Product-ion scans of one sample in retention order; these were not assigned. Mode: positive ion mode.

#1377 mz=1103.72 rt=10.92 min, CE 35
	[665.33 100]
	[666.32 36]
	[1043.47 28]
	[647.38 20]
	[1083.69 20]
	[486.33 15]
	[1044.45 15]
	[1084.66 14]
	[892.36 14]
	[667.44 12]
	[648.36 9]
	[485.35 8]
	[893.51 7]
	[339.22 7]
	[607.36 6]
	[745.46 6]
	[1045.55 5]
	[632.22 5]

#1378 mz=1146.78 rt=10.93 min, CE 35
	[1101.46 100]
	[1102.60 17]
	[665.52 7]
	[1043.39 4]
	[1044.06 2]
	[1126.48 2]
	[892.26 2]
	[859.52 2]

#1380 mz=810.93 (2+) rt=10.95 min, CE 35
	[680.06 100]
	[736.41 94]
	[737.21 92]
	[1164.57 36]
	[788.12 27]
	[665.93 23]
	[793.18 21]
	[722.46 17]
	[1165.58 16]
	[666.56 15]
	[1065.52 15]
	[723.20 13]
	[680.94 13]
	[1221.59 12]
	[727.76 11]
	[789.14 11]
	[1222.75 10]
	[1166.57 8]

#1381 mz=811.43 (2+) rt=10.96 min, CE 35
	[736.60 100]
	[680.07 54]
	[737.59 25]
	[722.74 18]
	[1164.56 17]
	[788.12 15]
	[681.13 13]
	[665.84 13]
	[666.51 12]
	[1165.54 12]
	[1065.50 8]
	[1222.62 7]
	[1221.66 7]
	[794.19 7]
	[793.41 5]
	[1066.55 5]
	[723.57 5]
	[1166.60 4]

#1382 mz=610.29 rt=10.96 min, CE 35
	[448.26 100]
	[397.31 98]
	[449.30 28]
	[398.30 24]
	[577.34 23]
	[195.08 18]
	[436.22 16]
	[365.26 14]
	[368.19 12]
	[236.24 8]
	[578.37 7]
	[366.28 6]
	[450.37 5]
	[592.30 4]
	[396.27 4]
	[434.20 4]
	[399.25 3]
	[336.31 3]

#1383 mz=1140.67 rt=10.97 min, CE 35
	[1081.58 100]
	[1082.71 62]
	[1121.69 40]
	[1083.79 21]
	[1122.69 19]
	[1123.69 8]
	[1084.67 5]
	[880.67 5]
	[1111.89 3]
	[1053.50 3]
	[1011.49 3]
	[1054.72 2]
	[1124.68 2]

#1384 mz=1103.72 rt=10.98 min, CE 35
	[665.34 100]
	[666.40 43]
	[1044.53 31]
	[1043.45 27]
	[647.31 25]
	[1083.60 18]
	[485.39 17]
	[486.37 14]
	[648.30 11]
	[1084.70 11]
	[892.46 10]
	[607.30 9]
	[834.40 8]
	[339.34 6]
	[667.49 6]
	[487.36 6]
	[504.33 6]
	[859.56 5]

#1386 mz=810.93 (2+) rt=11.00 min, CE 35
	[736.64 100]
	[680.09 66]
	[1164.63 23]
	[737.59 22]
	[788.11 17]
	[722.74 16]
	[665.86 13]
	[1221.73 11]
	[1165.54 11]
	[666.59 10]
	[681.16 9]
	[1065.54 7]
	[1222.63 7]
	[727.76 6]
	[723.61 5]
	[994.50 5]
	[789.10 5]
	[308.26 5]

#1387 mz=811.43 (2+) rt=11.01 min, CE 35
	[736.63 100]
	[680.11 56]
	[1164.57 18]
	[737.54 17]
	[788.13 17]
	[681.14 12]
	[665.93 11]
	[722.36 9]
	[1165.64 8]
	[1221.65 7]
	[793.69 7]
	[723.16 7]
	[1065.57 6]
	[994.60 5]
	[666.80 4]
	[1222.70 4]
	[995.63 4]
	[1066.61 3]

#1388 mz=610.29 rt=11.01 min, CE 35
	[397.24 100]
	[448.26 100]
	[577.39 25]
	[449.31 23]
	[398.29 21]
	[195.06 17]
	[365.24 14]
	[436.25 11]
	[368.27 11]
	[578.43 8]
	[236.12 8]
	[366.30 4]
	[450.38 4]
	[437.35 3]
	[434.18 3]
	[380.34 3]
	[174.25 3]
	[395.32 3]

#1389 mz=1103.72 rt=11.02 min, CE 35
	[665.38 100]
	[1043.43 35]
	[666.47 35]
	[1083.62 23]
	[892.51 15]
	[1084.65 14]
	[647.40 14]
	[607.29 13]
	[1044.57 11]
	[648.35 10]
	[667.42 8]
	[1045.61 8]
	[834.47 8]
	[859.25 7]
	[893.49 7]
	[486.42 6]
	[485.26 6]
	[339.20 4]

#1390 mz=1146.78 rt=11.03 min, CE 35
	[1101.48 100]
	[1102.59 14]
	[892.37 7]
	[1043.42 4]

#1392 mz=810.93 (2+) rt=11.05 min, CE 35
	[736.62 100]
	[680.52 35]
	[679.84 34]
	[1164.60 25]
	[666.13 24]
	[737.56 22]
	[788.11 17]
	[1165.59 12]
	[722.48 12]
	[1065.61 11]
	[793.28 10]
	[1221.67 9]
	[1222.71 9]
	[723.21 7]
	[994.52 7]
	[794.21 6]
	[789.11 6]
	[1066.59 5]

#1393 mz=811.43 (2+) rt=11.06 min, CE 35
	[736.36 100]
	[737.11 97]
	[680.53 65]
	[679.80 58]
	[1164.54 39]
	[666.18 37]
	[788.15 36]
	[722.52 22]
	[1165.49 19]
	[1221.62 15]
	[723.15 15]
	[1065.62 12]
	[738.02 12]
	[793.78 11]
	[789.27 10]
	[681.51 10]
	[1166.54 9]
	[1066.72 8]

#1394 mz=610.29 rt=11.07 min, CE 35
	[397.27 100]
	[448.25 98]
	[398.29 24]
	[449.28 23]
	[577.38 21]
	[436.19 15]
	[195.10 15]
	[365.26 13]
	[368.27 11]
	[236.28 10]
	[578.35 7]
	[396.41 5]
	[450.37 4]
	[592.32 4]
	[366.25 4]
	[437.23 4]
	[174.19 3]
	[593.48 3]

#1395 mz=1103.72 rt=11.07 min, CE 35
	[665.28 100]
	[666.37 38]
	[1043.43 35]
	[1044.43 28]
	[647.41 26]
	[1083.72 21]
	[1084.83 14]
	[486.33 14]
	[892.41 12]
	[485.39 11]
	[607.36 10]
	[893.37 9]
	[339.26 8]
	[667.28 7]
	[834.33 7]
	[648.29 7]
	[608.36 6]
	[1045.39 6]

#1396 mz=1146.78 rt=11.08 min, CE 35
	[1101.50 100]
	[1102.55 9]
	[665.33 4]
	[892.33 3]
	[1043.69 3]

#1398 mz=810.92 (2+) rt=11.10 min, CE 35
	[736.66 100]
	[680.05 61]
	[1164.55 23]
	[737.58 18]
	[681.01 17]
	[665.94 15]
	[1165.56 12]
	[788.20 12]
	[1221.65 11]
	[793.40 11]
	[1065.58 10]
	[723.10 10]
	[722.34 9]
	[1222.69 8]
	[728.22 7]
	[666.80 6]
	[994.80 4]
	[1166.83 4]

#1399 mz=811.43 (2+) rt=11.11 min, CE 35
	[736.64 100]
	[680.45 30]
	[679.84 28]
	[737.58 19]
	[788.22 16]
	[666.03 14]
	[1164.62 13]
	[722.74 13]
	[1165.59 10]
	[793.17 7]
	[1065.49 6]
	[1066.49 5]
	[1221.67 5]
	[1222.64 5]
	[794.07 5]
	[994.59 4]
	[728.12 4]
	[681.56 4]

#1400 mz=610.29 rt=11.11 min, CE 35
	[448.28 100]
	[397.28 92]
	[398.28 25]
	[577.35 22]
	[449.39 19]
	[195.13 13]
	[436.30 11]
	[365.32 10]
	[236.21 9]
	[396.58 8]
	[578.37 7]
	[368.33 7]
	[592.36 5]
	[366.39 4]
	[450.42 4]
	[399.40 3]
	[395.46 3]
	[224.20 3]

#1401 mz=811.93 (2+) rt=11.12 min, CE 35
	[736.46 100]
	[680.12 88]
	[737.11 81]
	[788.13 37]
	[1164.65 31]
	[722.59 26]
	[666.11 24]
	[1221.60 14]
	[1165.57 13]
	[738.07 12]
	[1065.52 12]
	[793.62 12]
	[680.97 10]
	[792.92 9]
	[1066.50 9]
	[1222.57 8]
	[723.55 8]
	[308.35 8]

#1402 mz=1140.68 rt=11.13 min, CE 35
	[1081.67 100]
	[1082.72 37]
	[1121.62 34]
	[1083.69 20]
	[1122.61 18]
	[1010.45 5]
	[1123.74 5]
	[914.38 3]
	[1084.89 3]
	[1053.71 3]
	[1111.88 2]

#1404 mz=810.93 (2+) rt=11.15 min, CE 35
	[680.12 100]
	[736.37 95]
	[737.15 92]
	[1164.59 30]
	[722.61 29]
	[666.15 27]
	[787.90 19]
	[1165.59 17]
	[681.03 15]
	[738.00 14]
	[788.69 13]
	[793.49 13]
	[1065.51 12]
	[1221.58 11]
	[727.67 8]
	[1222.60 8]
	[723.57 7]
	[1066.55 7]

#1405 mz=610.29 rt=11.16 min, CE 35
	[448.30 100]
	[397.30 92]
	[449.34 22]
	[577.36 22]
	[398.26 21]
	[195.13 17]
	[436.22 14]
	[365.30 11]
	[396.67 10]
	[368.19 10]
	[578.37 9]
	[236.08 7]
	[366.29 5]
	[450.35 5]
	[437.32 4]
	[336.22 3]
	[591.47 3]
	[592.46 3]

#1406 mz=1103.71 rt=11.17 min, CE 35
	[665.31 100]
	[666.39 30]
	[1043.53 29]
	[1083.61 16]
	[647.31 15]
	[485.32 14]
	[1044.42 13]
	[892.65 11]
	[1045.26 11]
	[891.87 10]
	[486.27 10]
	[648.27 9]
	[632.32 8]
	[893.64 8]
	[667.54 7]
	[1084.67 7]
	[607.44 6]
	[834.31 6]

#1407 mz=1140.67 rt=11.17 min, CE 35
	[1081.67 100]
	[1082.60 53]
	[1121.75 30]
	[1083.53 20]
	[1122.76 18]
	[1123.76 5]
	[1111.89 4]
	[1124.67 4]
	[1010.59 4]
	[1084.61 4]
	[1011.66 3]
	[1055.52 3]
	[1053.59 2]

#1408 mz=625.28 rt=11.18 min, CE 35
	[607.27 100]
	[413.36 54]
	[608.40 30]
	[593.35 12]
	[395.43 12]
	[414.49 7]
	[448.33 5]
	[363.35 5]
	[411.30 5]
	[412.23 4]
	[195.21 4]
	[381.26 3]
	[349.38 3]
	[450.32 2]
	[396.43 2]
	[380.57 2]

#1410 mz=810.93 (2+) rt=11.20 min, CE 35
	[736.67 100]
	[680.15 65]
	[1164.60 23]
	[737.60 20]
	[788.16 17]
	[722.65 16]
	[665.86 12]
	[1221.62 11]
	[666.57 10]
	[1165.65 9]
	[681.10 9]
	[793.18 9]
	[1065.57 8]
	[1166.68 6]
	[723.47 6]
	[1066.57 5]
	[1222.62 5]
	[994.58 5]

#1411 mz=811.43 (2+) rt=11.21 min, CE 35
	[737.08 100]
	[736.40 87]
	[679.86 59]
	[680.49 46]
	[1164.63 33]
	[722.67 31]
	[666.11 30]
	[681.19 20]
	[1165.57 20]
	[788.69 17]
	[787.90 14]
	[738.05 12]
	[1065.55 12]
	[1222.67 11]
	[793.94 10]
	[727.69 10]
	[793.17 10]
	[1221.53 9]

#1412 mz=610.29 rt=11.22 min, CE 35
	[448.30 100]
	[397.29 99]
	[398.28 29]
	[449.32 27]
	[577.32 23]
	[195.13 20]
	[365.29 17]
	[436.22 14]
	[368.22 13]
	[396.68 9]
	[578.41 8]
	[236.28 7]
	[450.31 5]
	[437.38 5]
	[366.35 4]
	[592.38 4]
	[395.46 4]
	[399.38 4]

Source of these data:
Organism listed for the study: Solanum melongena
Mass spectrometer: LTQ-FT (Thermo Fisher Scientific)
Sample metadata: cultivar: Senryounigou; tissue: flesh of fruit; organism: Solanum melongena
Data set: Comparison of metabolites among eggplant fruit tissues
Accession: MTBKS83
